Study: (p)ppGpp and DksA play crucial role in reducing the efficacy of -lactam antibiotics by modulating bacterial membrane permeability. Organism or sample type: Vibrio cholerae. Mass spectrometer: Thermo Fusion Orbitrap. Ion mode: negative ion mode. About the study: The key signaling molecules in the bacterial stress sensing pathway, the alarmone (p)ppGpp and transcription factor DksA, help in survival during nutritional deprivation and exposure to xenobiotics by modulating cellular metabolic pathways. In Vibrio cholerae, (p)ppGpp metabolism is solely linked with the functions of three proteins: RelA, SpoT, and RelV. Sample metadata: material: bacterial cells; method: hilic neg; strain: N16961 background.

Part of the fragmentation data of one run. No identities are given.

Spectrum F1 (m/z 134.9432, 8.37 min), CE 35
strong (>30%): 59.0134 99.9252 127.8765

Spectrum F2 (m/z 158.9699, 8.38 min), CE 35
strong (>30%): 59.0135
medium (5-30%): 61.0176
weak (<5%): 60.0168

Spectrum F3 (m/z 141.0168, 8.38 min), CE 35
strong (>30%): 59.0135

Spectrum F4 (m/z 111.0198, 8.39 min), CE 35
strong (>30%): 50.5552 51.8346 62.6284 67.4638 68.1125 71.1110 79.5818 111.0195

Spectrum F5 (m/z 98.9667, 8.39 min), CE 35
strong (>30%): 59.0134 60.9926
medium (5-30%): 57.0149 83.0112 86.1221 96.0786

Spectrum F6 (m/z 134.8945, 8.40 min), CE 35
strong (>30%): 59.0135 92.0250 99.9253 134.8938
medium (5-30%): 53.9654 92.9477

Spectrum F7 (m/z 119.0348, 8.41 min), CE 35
strong (>30%): 59.0135

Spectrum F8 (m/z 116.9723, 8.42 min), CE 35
strong (>30%): 59.0135 99.9252
medium (5-30%): 94.1043

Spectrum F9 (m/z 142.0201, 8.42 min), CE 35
strong (>30%): 59.0135
medium (5-30%): 60.0169
weak (<5%): 57.9682 115.9160

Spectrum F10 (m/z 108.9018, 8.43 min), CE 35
strong (>30%): 55.7569 56.1122 58.6533 62.8219 76.5323 85.4597 90.6443 100.9030 105.6429

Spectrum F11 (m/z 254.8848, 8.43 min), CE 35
strong (>30%): 59.0135
medium (5-30%): 156.9900
weak (<5%): 116.9718 200.1840

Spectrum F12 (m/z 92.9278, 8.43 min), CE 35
strong (>30%): 54.0133 59.0134 65.0141 65.9982
medium (5-30%): 74.0753
